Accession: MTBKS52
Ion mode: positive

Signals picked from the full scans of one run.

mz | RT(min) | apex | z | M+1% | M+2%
558.506 | 17.42 | 2.7e1 | - | - | -
391.297 | 17.42 | 2.3e1 | - | - | -
511.502 | 17.42 | 2.2e1 | - | - | -
770.710 | 17.43 | 2.7e1 | - | - | -
574.537 | 17.44 | 4.7e1 | - | - | -
635.622 | 17.44 | 4.4e1 | - | - | -
677.674 | 17.44 | 3.1e1 | - | - | -
489.360 | 17.44 | 5.1e1 | - | - | -
751.518 | 17.44 | 4.4e1 | - | - | -
819.592 | 17.44 | 3.9e1 | - | - | -
487.370 | 17.44 | 2.4e1 | - | - | -
595.481 | 17.45 | 5.5e1 | - | - | -
1546.005 | 17.45 | 5.4e1 | - | - | -
734.456 | 17.45 | 5.1e1 | - | - | -
641.586 | 17.45 | 3.1e1 | - | - | -
484.388 | 17.45 | 1.9e1 | - | - | -
742.494 | 17.46 | 4.5e1 | - | - | -
769.391 | 17.46 | 3.9e1 | - | - | -
673.448 | 17.46 | 3.8e1 | - | - | -
560.512 | 17.46 | 3.7e1 | - | - | -
570.593 | 17.46 | 3.5e1 | - | - | -
720.459 | 17.46 | 3.4e1 | - | - | -
522.504 | 17.47 | 3.7e1 | - | - | -
261.140 | 17.47 | 1.3e1 | - | - | -
690.676 | 17.48 | 4.9e1 | - | - | -
642.585 | 17.48 | 4.3e1 | - | - | -
401.292 | 17.48 | 3.9e1 | - | - | -
882.513 | 17.48 | 3.7e1 | - | - | -
839.459 | 17.48 | 3.0e1 | - | - | -
102.091 | 17.48 | 2.3e1 | - | - | -
621.418 | 17.48 | 1.7e1 | - | - | -
600.545 | 17.49 | 4.9e1 | - | - | -
399.313 | 17.49 | 2.8e1 | - | - | -
532.491 | 17.49 | 2.7e1 | - | - | -
545.471 | 17.49 | 2.4e1 | - | - | -
661.472 | 17.50 | 5.6e1 | - | - | -
623.614 | 17.50 | 5.2e1 | - | - | -
677.664 | 17.50 | 4.4e1 | - | - | -
551.536 | 17.50 | 4.1e1 | - | - | -
572.517 | 17.50 | 2.9e1 | - | - | -
473.357 | 17.50 | 2.3e1 | - | - | -
516.455 | 17.50 | 2.1e1 | - | - | -
391.295 | 17.50 | 1.9e1 | - | - | -
504.447 | 17.50 | 1.5e1 | - | - | -
647.615 | 17.50 | 5.6e1 | - | - | -
556.584 | 17.50 | 3.7e1 | - | - | -
535.500 | 17.50 | 3.6e1 | - | - | -
597.502 | 17.50 | 2.4e1 | - | - | -
542.567 | 17.50 | 2.0e1 | - | - | -
526.429 | 17.50 | 1.7e1 | - | - | -
526.541 | 17.51 | 3.7e1 | - | - | -
933.511 | 17.51 | 3.3e1 | - | - | -
960.570 | 17.51 | 3.2e1 | - | - | -
509.487 | 17.51 | 2.8e1 | - | - | -
339.339 | 17.51 | 1.9e1 | - | - | -
136.024 | 17.51 | 1.5e1 | - | - | -
630.584 | 17.52 | 5.6e1 | - | - | -
651.665 | 17.52 | 4.3e1 | - | - | -
520.481 | 17.52 | 3.9e1 | - | - | -
534.500 | 17.52 | 3.6e1 | - | - | -
557.465 | 17.52 | 3.4e1 | - | - | -
569.585 | 17.52 | 3.0e1 | - | - | -
523.492 | 17.52 | 2.7e1 | - | - | -
685.451 | 17.52 | 2.3e1 | - | - | -
503.432 | 17.52 | 2.2e1 | - | - | -
480.453 | 17.52 | 1.6e1 | - | - | -
355.293 | 17.52 | 1.5e1 | - | - | -
961.581 | 17.53 | 5.6e1 | - | - | -
601.543 | 17.53 | 5.3e1 | - | - | -
665.659 | 17.53 | 3.9e1 | - | - | -
443.331 | 17.53 | 3.8e1 | - | - | -
357.261 | 17.53 | 3.6e1 | - | - | -
655.580 | 17.53 | 3.5e1 | - | - | -
583.591 | 17.53 | 2.4e1 | - | - | -
935.537 | 17.53 | 2.0e1 | - | - | -
421.339 | 17.53 | 1.7e1 | - | - | -
659.617 | 17.54 | 4.8e1 | - | - | -
575.529 | 17.54 | 4.2e1 | - | - | -
535.507 | 17.54 | 3.1e1 | - | - | -
541.557 | 17.54 | 2.5e1 | - | - | -
731.694 | 17.54 | 2.4e1 | - | - | -
713.668 | 17.54 | 2.3e1 | - | - | -
893.499 | 17.54 | 2.0e1 | - | - | -
441.335 | 17.54 | 1.5e1 | - | - | -
698.643 | 17.55 | 4.4e1 | - | - | -
611.638 | 17.55 | 4.2e1 | - | - | -
657.596 | 17.55 | 4.2e1 | - | - | -
677.677 | 17.55 | 4.1e1 | - | - | -
764.549 | 17.55 | 3.5e1 | - | - | -
508.486 | 17.55 | 3.2e1 | - | - | -
962.604 | 17.55 | 3.1e1 | - | - | -
724.675 | 17.55 | 2.9e1 | - | - | -
853.471 | 17.55 | 2.8e1 | - | - | -
415.295 | 17.55 | 2.1e1 | - | - | -
586.538 | 17.55 | 4.5e1 | - | - | -
700.671 | 17.55 | 4.4e1 | - | - | -
675.659 | 17.55 | 4.2e1 | - | - | -
746.727 | 17.55 | 4.0e1 | - | - | -
522.498 | 17.55 | 3.8e1 | - | - | -
505.444 | 17.55 | 1.9e1 | - | - | -
511.499 | 17.55 | 1.5e1 | - | - | -
335.284 | 17.55 | 1.3e1 | - | - | -
645.601 | 17.56 | 4.7e1 | - | - | -
574.539 | 17.56 | 4.7e1 | - | - | -
589.541 | 17.56 | 4.5e1 | - | - | -
559.502 | 17.56 | 2.7e1 | - | - | -
525.513 | 17.56 | 2.7e1 | - | - | -
561.519 | 17.57 | 4.7e1 | - | - | -
540.545 | 17.57 | 4.3e1 | - | - | -
406.338 | 17.57 | 2.5e1 | - | - | -
717.590 | 17.57 | 2.3e1 | - | - | -
489.338 | 17.57 | 2.3e1 | - | - | -
102.130 | 17.58 | 4.1e1 | - | - | -
385.296 | 17.58 | 3.7e1 | - | - | -
313.238 | 17.58 | 3.6e1 | - | - | -
510.496 | 17.58 | 3.4e1 | - | - | -
519.463 | 17.58 | 3.3e1 | - | - | -
570.488 | 17.58 | 2.5e1 | - | - | -
371.279 | 17.58 | 2.2e1 | - | - | -
380.338 | 17.58 | 1.6e1 | - | - | -
357.266 | 17.59 | 4.3e1 | - | - | -
586.530 | 17.59 | 3.7e1 | - | - | -
217.109 | 17.59 | 3.6e1 | - | - | -
573.517 | 17.59 | 3.1e1 | - | - | -
799.522 | 17.59 | 2.9e1 | - | - | -
273.173 | 17.59 | 2.6e1 | - | - | -
521.484 | 17.59 | 2.5e1 | - | - | -
569.466 | 17.59 | 2.3e1 | - | - | -
961.592 | 17.60 | 5.8e1 | - | - | -
716.680 | 17.60 | 4.7e1 | - | - | -
776.235 | 17.60 | 4.6e1 | - | - | -
643.599 | 17.60 | 4.3e1 | - | - | -
445.327 | 17.60 | 4.0e1 | - | - | -
569.582 | 17.60 | 2.6e1 | - | - | -
752.530 | 17.60 | 2.2e1 | - | - | -
695.501 | 17.60 | 1.7e1 | - | - | -
102.091 | 17.60 | 1.7e1 | - | - | -
656.602 | 17.61 | 5.0e1 | - | - | -
792.247 | 17.61 | 4.7e1 | - | - | -
712.649 | 17.61 | 4.4e1 | - | - | -
145.988 | 17.61 | 3.6e1 | - | - | -
385.303 | 17.61 | 2.5e1 | - | - | -
135.007 | 17.61 | 1.7e1 | - | - | -
493.447 | 17.61 | 1.5e1 | - | - | -
452.410 | 17.61 | 1.4e1 | - | - | -
686.658 | 17.61 | 4.8e1 | - | - | -
401.289 | 17.61 | 4.1e1 | - | - | -
512.526 | 17.61 | 3.4e1 | - | - | -
683.617 | 17.61 | 3.3e1 | - | - | -
399.305 | 17.61 | 2.6e1 | - | - | -
793.269 | 17.61 | 2.4e1 | - | - | -
533.374 | 17.61 | 2.4e1 | - | - | -
853.453 | 17.61 | 1.6e1 | - | - | -
960.576 | 17.62 | 4.7e1 | - | - | -
158.967 | 17.62 | 4.4e1 | - | - | -
430.923 | 17.62 | 3.4e1 | - | - | -
719.552 | 17.62 | 2.9e1 | - | - | -
494.472 | 17.62 | 2.9e1 | - | - | -
362.934 | 17.62 | 2.5e1 | - | - | -
544.484 | 17.62 | 2.5e1 | - | - | -
685.445 | 17.62 | 2.1e1 | - | - | -
401.933 | 17.62 | 2.1e1 | - | - | -
561.519 | 17.63 | 4.7e1 | - | - | -
563.526 | 17.63 | 4.4e1 | - | - | -
711.661 | 17.63 | 3.6e1 | - | - | -
754.682 | 17.63 | 2.9e1 | - | - | -
764.735 | 17.63 | 2.7e1 | - | - | -
703.700 | 17.63 | 2.4e1 | - | - | -
668.631 | 17.64 | 5.7e1 | - | - | -
722.704 | 17.64 | 5.4e1 | - | - | -
751.534 | 17.64 | 5.1e1 | - | - | -
645.610 | 17.64 | 4.6e1 | - | - | -
522.506 | 17.64 | 4.1e1 | - | - | -
701.653 | 17.64 | 3.6e1 | - | - | -
725.678 | 17.64 | 2.7e1 | - | - | -
459.337 | 17.64 | 1.6e1 | - | - | -
649.463 | 17.64 | 1.4e1 | - | - | -
670.618 | 17.65 | 4.4e1 | - | - | -
698.644 | 17.65 | 4.3e1 | - | - | -
129.991 | 17.65 | 3.2e1 | - | - | -
574.532 | 17.66 | 5.0e1 | - | - | -
628.581 | 17.66 | 5.0e1 | - | - | -
708.681 | 17.66 | 4.8e1 | - | - | -
750.722 | 17.66 | 4.4e1 | - | - | -
588.544 | 17.66 | 4.1e1 | - | - | -
543.451 | 17.66 | 2.0e1 | - | - | -
853.470 | 17.66 | 1.9e1 | - | - | -
527.534 | 17.66 | 1.6e1 | - | - | -
718.700 | 17.66 | 4.4e1 | - | - | -
413.274 | 17.66 | 3.8e1 | - | - | -
764.548 | 17.66 | 3.0e1 | - | - | -
511.499 | 17.66 | 2.3e1 | - | - | -
273.178 | 17.66 | 2.2e1 | - | - | -
505.439 | 17.66 | 2.0e1 | - | - | -
327.254 | 17.66 | 1.2e1 | - | - | -
589.551 | 17.67 | 4.6e1 | - | - | -
599.528 | 17.67 | 4.4e1 | - | - | -
525.511 | 17.67 | 2.5e1 | - | - | -
742.728 | 17.67 | 2.2e1 | - | - | -
637.632 | 17.68 | 5.4e1 | - | - | -
614.559 | 17.68 | 4.8e1 | - | - | -
675.643 | 17.68 | 4.7e1 | - | - | -
736.716 | 17.68 | 4.2e1 | - | - | -
559.496 | 17.68 | 4.1e1 | - | - | -
687.646 | 17.68 | 3.8e1 | - | - | -
469.346 | 17.68 | 1.4e1 | - | - | -
524.515 | 17.69 | 5.0e1 | - | - | -
584.617 | 17.69 | 3.2e1 | - | - | -
558.508 | 17.69 | 2.6e1 | - | - | -
304.980 | 17.69 | 2.5e1 | - | - | -
273.169 | 17.69 | 2.4e1 | - | - | -
480.461 | 17.69 | 2.0e1 | - | - | -
484.486 | 17.69 | 2.0e1 | - | - | -
498.387 | 17.69 | 1.7e1 | - | - | -
669.609 | 17.70 | 5.0e1 | - | - | -
705.693 | 17.70 | 3.9e1 | - | - | -
639.549 | 17.70 | 3.5e1 | - | - | -
429.319 | 17.70 | 3.2e1 | - | - | -
625.549 | 17.70 | 2.9e1 | - | - | -
470.471 | 17.70 | 1.2e1 | - | - | -
554.566 | 17.71 | 5.6e1 | - | - | -
657.603 | 17.71 | 5.4e1 | - | - | -
641.584 | 17.71 | 4.7e1 | - | - | -
496.487 | 17.71 | 3.0e1 | - | - | -
762.745 | 17.71 | 2.7e1 | - | - | -
733.556 | 17.71 | 2.6e1 | - | - | -
443.332 | 17.71 | 2.4e1 | - | - | -
541.565 | 17.71 | 2.0e1 | - | - | -
481.444 | 17.71 | 1.9e1 | - | - | -
789.633 | 17.71 | 1.7e1 | - | - | -
540.548 | 17.72 | 5.7e1 | - | - | -
565.543 | 17.72 | 5.1e1 | - | - | -
698.657 | 17.72 | 5.1e1 | - | - | -
536.515 | 17.72 | 5.1e1 | - | - | -
655.591 | 17.72 | 4.3e1 | - | - | -
560.521 | 17.72 | 4.2e1 | - | - | -
671.623 | 17.72 | 4.0e1 | - | - | -
626.556 | 17.72 | 3.9e1 | - | - | -
357.261 | 17.72 | 3.5e1 | - | - | -
525.519 | 17.72 | 3.5e1 | - | - | -
519.462 | 17.72 | 2.5e1 | - | - | -
538.538 | 17.72 | 5.8e1 | - | - | -
549.508 | 17.72 | 4.6e1 | - | - | -
585.509 | 17.72 | 4.0e1 | - | - | -
694.502 | 17.72 | 3.4e1 | 1 | 66 | -
158.970 | 17.72 | 2.7e1 | - | - | -
542.554 | 17.72 | 2.7e1 | - | - | -
529.443 | 17.72 | 2.4e1 | - | - | -
518.466 | 17.72 | 2.4e1 | - | - | -
507.463 | 17.72 | 2.4e1 | - | - | -
394.351 | 17.72 | 1.9e1 | - | - | -
933.526 | 17.72 | 1.8e1 | - | - | -
686.641 | 17.73 | 5.8e1 | - | - | -
551.532 | 17.73 | 5.5e1 | - | - | -
643.590 | 17.73 | 5.4e1 | - | - | -
600.546 | 17.73 | 4.8e1 | - | - | -
712.662 | 17.73 | 4.2e1 | - | - | -
508.483 | 17.73 | 3.1e1 | - | - | -
545.473 | 17.73 | 2.8e1 | - | - | -
705.535 | 17.73 | 2.6e1 | - | - | -
765.512 | 17.73 | 2.2e1 | - | - | -
527.439 | 17.73 | 2.2e1 | - | - | -
735.496 | 17.73 | 1.3e1 | - | - | -
537.518 | 17.74 | 4.8e1 | - | - | -
510.491 | 17.74 | 3.8e1 | - | - | -
611.624 | 17.74 | 3.8e1 | - | - | -
571.489 | 17.74 | 3.8e1 | - | - | -
413.265 | 17.74 | 3.0e1 | - | - | -
452.407 | 17.74 | 2.1e1 | - | - | -
526.527 | 17.75 | 5.0e1 | - | - | -
567.572 | 17.75 | 4.6e1 | - | - | -
569.580 | 17.75 | 3.6e1 | - | - | -
570.604 | 17.75 | 3.4e1 | - | - | -
584.623 | 17.75 | 2.7e1 | - | - | -
612.645 | 17.75 | 2.5e1 | - | - | -
313.239 | 17.75 | 2.2e1 | - | - | -
491.427 | 17.75 | 2.0e1 | - | - | -
173.082 | 17.75 | 1.1e1 | - | - | -
577.548 | 17.76 | 5.5e1 | - | - | -
688.667 | 17.76 | 5.4e1 | - | - | -
567.560 | 17.76 | 4.9e1 | - | - | -
549.518 | 17.76 | 3.9e1 | - | - | -
747.567 | 17.76 | 3.0e1 | - | - | -
625.659 | 17.76 | 2.9e1 | - | - | -
531.451 | 17.76 | 2.5e1 | - | - | -
149.936 | 17.76 | 1.3e1 | - | - | -
563.531 | 17.77 | 5.2e1 | - | - | -
573.504 | 17.77 | 4.5e1 | - | - | -
561.511 | 17.77 | 4.4e1 | - | - | -
539.534 | 17.77 | 4.2e1 | - | - | -
522.501 | 17.77 | 4.2e1 | - | - | -
273.174 | 17.77 | 2.9e1 | - | - | -
504.457 | 17.77 | 1.7e1 | - | - | -
781.702 | 17.77 | 1.5e1 | - | - | -
586.522 | 17.77 | 4.5e1 | - | - | -
683.632 | 17.77 | 4.1e1 | - | - | -
546.494 | 17.77 | 3.9e1 | - | - | -
510.504 | 17.77 | 3.7e1 | - | - | -
598.634 | 17.77 | 2.7e1 | - | - | -
738.697 | 17.77 | 2.6e1 | - | - | -
569.464 | 17.77 | 2.3e1 | - | - | -
497.477 | 17.77 | 1.7e1 | - | - | -
587.525 | 17.78 | 5.3e1 | - | - | -
447.364 | 17.78 | 1.7e1 | - | - | -
335.285 | 17.78 | 1.5e1 | - | - | -
638.652 | 17.79 | 5.7e1 | - | - | -
479.434 | 17.79 | 1.5e1 | - | - | -
675.649 | 17.80 | 5.7e1 | - | - | -
685.617 | 17.80 | 4.1e1 | - | - | -
764.560 | 17.81 | 3.1e1 | - | - | -
375.796 | 17.82 | 5.5e1 | - | - | -
272.891 | 17.82 | 4.3e1 | - | - | -
285.914 | 17.82 | 3.0e1 | - | - | -
418.798 | 17.82 | 3.0e1 | - | - | -
178.994 | 17.83 | 3.6e1 | - | - | -
124.962 | 17.83 | 3.0e1 | - | - | -
169.984 | 17.84 | 5.4e1 | - | - | -
259.890 | 17.84 | 5.2e1 | - | - | -
158.007 | 17.84 | 4.6e1 | - | - | -
130.011 | 17.84 | 3.0e1 | - | - | -
475.729 | 17.85 | 2.2e1 | - | - | -
458.739 | 17.86 | 3.1e1 | - | - | -
313.820 | 17.88 | 5.0e1 | - | - | -
425.758 | 17.88 | 4.2e1 | - | - | -
534.638 | 17.88 | 2.8e1 | - | - | -
212.890 | 17.88 | 2.6e1 | - | - | -
356.823 | 17.88 | 1.6e1 | - | - | -
353.836 | 17.88 | 5.3e1 | - | - | -
314.825 | 17.88 | 3.9e1 | - | - | -
396.745 | 17.88 | 3.7e1 | - | - | -
293.864 | 17.88 | 3.1e1 | - | - | -
231.864 | 17.88 | 2.9e1 | - | - | -
413.738 | 17.88 | 2.4e1 | - | - | -
215.892 | 17.88 | 1.4e1 | - | - | -
410.766 | 17.88 | 1.3e1 | - | - | -
174.958 | 17.89 | 5.2e1 | - | - | -
448.722 | 17.89 | 2.1e1 | - | - | -
139.470 | 17.89 | 1.6e1 | - | - | -
166.989 | 17.89 | 1.4e1 | - | - | -
384.754 | 17.89 | 1.1e1 | - | - | -
133.934 | 17.90 | 2.8e1 | - | - | -
275.888 | 17.91 | 5.3e1 | - | - | -
125.968 | 17.91 | 3.0e1 | - | - | -
422.794 | 17.91 | 1.2e1 | - | - | -
102.016 | 17.92 | 2.1e1 | - | - | -
179.996 | 17.92 | 1.1e1 | - | - | -
149.989 | 17.93 | 1.4e1 | - | - | -
420.791 | 17.94 | 3.1e1 | - | - | -
301.895 | 17.94 | 2.3e1 | - | - | -
271.899 | 17.94 | 1.7e1 | - | - | -
110.521 | 17.94 | 3.8e1 | - | - | -
117.937 | 17.94 | 3.3e1 | - | - | -
262.866 | 17.94 | 3.3e1 | - | - | -
170.987 | 17.94 | 1.7e1 | - | - | -
109.022 | 17.94 | 1.7e1 | - | - | -
122.968 | 17.94 | 1.1e1 | - | - | -
184.982 | 17.95 | 4.2e1 | - | - | -
494.821 | 17.95 | 3.3e1 | - | - | -
180.993 | 17.95 | 1.6e1 | - | - | -
494.813 | 17.96 | 3.7e1 | - | - | -
256.898 | 17.96 | 3.4e1 | - | - | -
260.880 | 17.96 | 3.3e1 | - | - | -
144.987 | 17.96 | 3.2e1 | - | - | -
127.457 | 17.96 | 1.9e1 | - | - | -
512.822 | 17.97 | 3.8e1 | - | - | -
143.964 | 17.97 | 3.7e1 | - | - | -
131.976 | 17.97 | 2.4e1 | - | - | -
276.903 | 17.98 | 2.5e1 | - | - | -
129.962 | 17.98 | 1.8e1 | - | - | -
148.470 | 17.98 | 1.3e1 | - | - | -
180.989 | 17.99 | 1.5e1 | - | - | -
185.924 | 17.99 | 1.1e1 | - | - | -
183.987 | 17.99 | 2.1e1 | - | - | -
247.865 | 17.99 | 1.6e1 | - | - | -
156.971 | 18.00 | 4.8e1 | - | - | -
149.957 | 18.00 | 4.0e1 | - | - | -
299.911 | 18.00 | 3.1e1 | - | - | -
140.967 | 18.00 | 2.5e1 | - | - | -
525.707 | 18.00 | 2.1e1 | - | - | -
406.796 | 18.01 | 2.3e1 | - | - | -
127.970 | 18.01 | 1.3e1 | - | - | -
304.897 | 18.02 | 4.3e1 | - | - | -
271.896 | 18.02 | 1.6e1 | - | - | -
236.947 | 18.02 | 1.1e1 | - | - | -
294.866 | 18.02 | 1.1e1 | - | - | -
171.998 | 18.03 | 5.4e1 | - | - | -
145.934 | 18.03 | 3.9e1 | - | - | -
276.898 | 18.03 | 3.2e1 | - | - | -
285.893 | 18.03 | 1.8e1 | - | - | -
137.990 | 18.03 | 1.6e1 | - | - | -
256.895 | 18.04 | 3.5e1 | - | - | -
288.894 | 18.04 | 1.8e1 | - | - | -
218.874 | 18.04 | 1.4e1 | - | - | -
420.785 | 18.04 | 1.3e1 | - | - | -
124.963 | 18.04 | 1.3e1 | - | - | -
206.435 | 18.04 | 1.2e1 | - | - | -
117.943 | 18.05 | 2.7e1 | - | - | -
597.652 | 18.05 | 1.9e1 | - | - | -
277.877 | 18.05 | 1.4e1 | - | - | -
595.642 | 18.05 | 1.1e1 | - | - | -
